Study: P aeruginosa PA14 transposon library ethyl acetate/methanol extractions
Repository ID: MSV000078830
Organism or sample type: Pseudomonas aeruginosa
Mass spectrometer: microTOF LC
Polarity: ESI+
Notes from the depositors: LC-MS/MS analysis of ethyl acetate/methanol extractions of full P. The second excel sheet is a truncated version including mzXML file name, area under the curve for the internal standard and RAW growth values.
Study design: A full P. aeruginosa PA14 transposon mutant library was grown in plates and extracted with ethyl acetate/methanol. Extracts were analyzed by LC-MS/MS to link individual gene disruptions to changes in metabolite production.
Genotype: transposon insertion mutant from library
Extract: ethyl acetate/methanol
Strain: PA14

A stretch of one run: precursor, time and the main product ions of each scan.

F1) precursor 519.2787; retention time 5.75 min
**strong (> 15 %)** 175.068	251.043	252.058	303.252	307.108	363.175	364.170	419.241	447.165	478.203	495.204	516.318
**weak (≤ 15 %)** 308.119

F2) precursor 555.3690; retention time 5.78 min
**strong (> 15 %)** 211.131	239.163	357.190	385.221	409.293
**weak (≤ 15 %)** 95.089	135.001	149.026	169.047	170.086	187.054	227.105	260.168	268.176	292.298	311.118	312.164	337.163	358.197	359.201	386.228	387.236	391.273	409.184	410.288	411.223	412.328	413.247	535.380

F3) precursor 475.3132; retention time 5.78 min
**strong (> 15 %)** 251.050	307.115	363.172
**weak (≤ 15 %)** 109.102	147.126	175.022	189.165	252.054	308.125	325.124	331.070	364.173	419.216	420.281

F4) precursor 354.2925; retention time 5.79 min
**strong (> 15 %)** 159.067	172.075	198.123	199.093	201.113	214.126	219.060	242.159	326.251
**weak (≤ 15 %)** 352.256

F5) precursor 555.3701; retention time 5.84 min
**strong (> 15 %)** 211.130	239.165	357.190	358.194	385.224	409.293	410.296
**weak (≤ 15 %)** 169.049	170.057	187.060	207.059	212.134	221.150	229.126	240.159	253.152	260.158	272.047	354.324	355.333	357.680	359.203	360.204	386.224	393.305	409.867	411.305	412.832	451.314	552.340	553.411

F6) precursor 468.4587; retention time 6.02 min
**strong (> 15 %)** 102.093	311.297	312.301	328.320	368.357	369.353
**weak (≤ 15 %)** 141.081	268.301	310.330	326.307	329.325	330.327	370.363	394.367

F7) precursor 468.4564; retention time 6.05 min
**strong (> 15 %)** 311.297	328.322	368.351	369.355
**weak (≤ 15 %)** 83.088	84.084	85.098	102.094	109.102	182.164	251.159	265.968	310.309	312.303	313.299	329.326	343.986	369.780	370.367	371.359	394.364	412.385	413.364	453.239

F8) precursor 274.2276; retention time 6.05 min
**strong (> 15 %)** 159.070	160.063	161.113	175.060	230.151	231.167	235.148	244.174	249.122	256.745	258.184	259.197	271.895	272.204

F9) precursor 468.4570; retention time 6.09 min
**strong (> 15 %)** 311.293	328.319	368.354	369.353
**weak (≤ 15 %)** 81.071	83.088	85.069	86.071	95.089	100.120	102.095	123.121	184.166	311.001	312.302	313.315	329.326	330.325	354.344	355.333	369.065	370.352	376.313	389.887	394.368	395.381	404.380	412.369	413.390	429.207

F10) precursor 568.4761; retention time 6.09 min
**strong (> 15 %)** 102.092	311.294	368.357	369.355
**weak (≤ 15 %)** 81.072	120.035	158.968	169.115	175.085	202.108	226.956	239.163	312.298	323.115	326.320	328.315	370.347	394.374	416.194	423.305	449.272	565.254

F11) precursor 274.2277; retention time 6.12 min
**strong (> 15 %)** 159.068	160.074	176.097	229.156	231.148	258.191	259.194	260.199	272.198
**weak (≤ 15 %)** 147.103	169.970	172.070	173.075	178.041	214.126	244.172	261.197

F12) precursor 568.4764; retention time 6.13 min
**strong (> 15 %)** 311.294	368.355	369.353
**weak (≤ 15 %)** 81.067	102.090	111.122	123.120	270.184	282.154	284.197	312.293	313.310	328.320	329.309	370.353	394.376	435.290	449.218	565.317

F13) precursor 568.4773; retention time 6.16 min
**strong (> 15 %)** 311.298	368.353	369.359
**weak (≤ 15 %)** 97.101	101.028	102.095	103.095	123.114	165.168	226.088	270.164	312.307	328.327	354.344	364.087	368.237	369.693	370.365	394.382	411.229	431.258	505.271

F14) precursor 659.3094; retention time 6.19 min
**strong (> 15 %)** 159.081	212.070	243.142	267.134	286.184	337.023	360.858	385.169	391.175	439.303	469.118	526.304	628.419	629.400	637.325

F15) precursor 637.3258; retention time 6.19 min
**strong (> 15 %)** 337.026	393.085	469.113	525.177	581.244	582.256
**weak (≤ 15 %)** 83.047	147.114	151.920	163.020	164.153	183.017	189.156	226.949	227.047	239.060	278.100	278.994	286.184	307.021	313.122	338.030	351.069	394.075	395.090	470.118	526.178	527.182	528.265	583.260

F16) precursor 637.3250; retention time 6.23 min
**strong (> 15 %)** 226.949	337.026	393.082	525.180	581.244
**weak (≤ 15 %)** 90.976	129.990	145.107	147.123	148.117	159.081	175.009	189.165	220.942	233.139	239.049	279.004	295.110	338.029	355.057	363.065	394.089	413.027	431.138	437.181	438.782	469.115	470.126	526.200	582.251	583.247

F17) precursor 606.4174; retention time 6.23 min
**strong (> 15 %)** 123.078	147.080	215.097	226.960	284.181	297.244	391.084	456.379	569.307

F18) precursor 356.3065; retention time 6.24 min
**strong (> 15 %)** 160.075	168.089	172.079	185.085	354.284

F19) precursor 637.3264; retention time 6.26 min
**strong (> 15 %)** 147.119	337.032	393.087	525.186	581.245	582.247
**weak (≤ 15 %)** 83.053	141.074	148.125	156.056	159.080	161.133	163.020	175.009	184.997	189.164	227.047	239.047	240.047	243.087	260.995	279.014	283.107	295.123	338.029	394.101	395.076	413.055	414.045	449.153	469.114	471.134	491.947	526.181	551.321	583.250

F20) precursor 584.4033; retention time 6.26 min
**strong (> 15 %)** 584.395
**weak (≤ 15 %)** 177.115	226.945	286.194	296.332	300.163	313.088	443.359	448.191	550.334

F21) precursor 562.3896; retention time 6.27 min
**strong (> 15 %)** 109.102	263.085	383.356	543.685	559.569

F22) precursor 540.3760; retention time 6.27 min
**strong (> 15 %)** 221.150	245.074	301.147	352.167	448.541

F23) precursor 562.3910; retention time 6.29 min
**strong (> 15 %)** 136.076	163.150	199.174	288.917	299.203	304.185	559.237	559.411	560.323	560.443

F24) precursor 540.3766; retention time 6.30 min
**strong (> 15 %)** 211.096	226.951	260.157	263.251	287.186	479.472	526.580	538.318

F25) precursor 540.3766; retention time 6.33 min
**strong (> 15 %)** 85.098	160.927	260.158	270.206	271.181	272.200	304.086	316.119	369.274	497.293	523.282	531.391

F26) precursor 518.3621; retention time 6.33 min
**strong (> 15 %)** 203.052	213.092	283.129	327.265	361.088	369.372	389.359	470.292	477.299	479.274	515.388	516.385

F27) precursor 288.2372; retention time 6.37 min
**strong (> 15 %)** 146.061	157.071	160.071	172.077	174.058	176.065	185.084	186.053	189.082	198.087	212.107	232.162	233.177	256.142	258.180	269.232	272.206	273.212	286.184
**weak (≤ 15 %)** 175.049	187.066	203.088	215.097	230.160	257.154	270.195	274.212

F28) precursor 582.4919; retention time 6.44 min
**strong (> 15 %)** 301.213	311.293	368.356	369.362
**weak (≤ 15 %)** 102.091	123.121	203.144	219.184	254.901	286.180	288.205	295.183	298.214	302.211	312.301	325.321	328.322	329.319	370.391	379.202	382.386	394.365	409.268	437.329	496.513	577.399	579.467	580.467	580.574

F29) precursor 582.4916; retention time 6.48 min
**strong (> 15 %)** 301.219	311.295	327.223	368.349
**weak (≤ 15 %)** 81.069	102.090	169.097	172.069	255.163	257.255	264.057	271.221	284.276	286.182	311.712	312.291	328.224	328.313	369.352	370.357	394.353	441.226	481.287	562.496	580.476

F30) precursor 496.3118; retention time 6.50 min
**strong (> 15 %)** 158.962	211.095	240.089	282.259	329.203	338.356	351.233	383.217	393.303	399.267	493.308
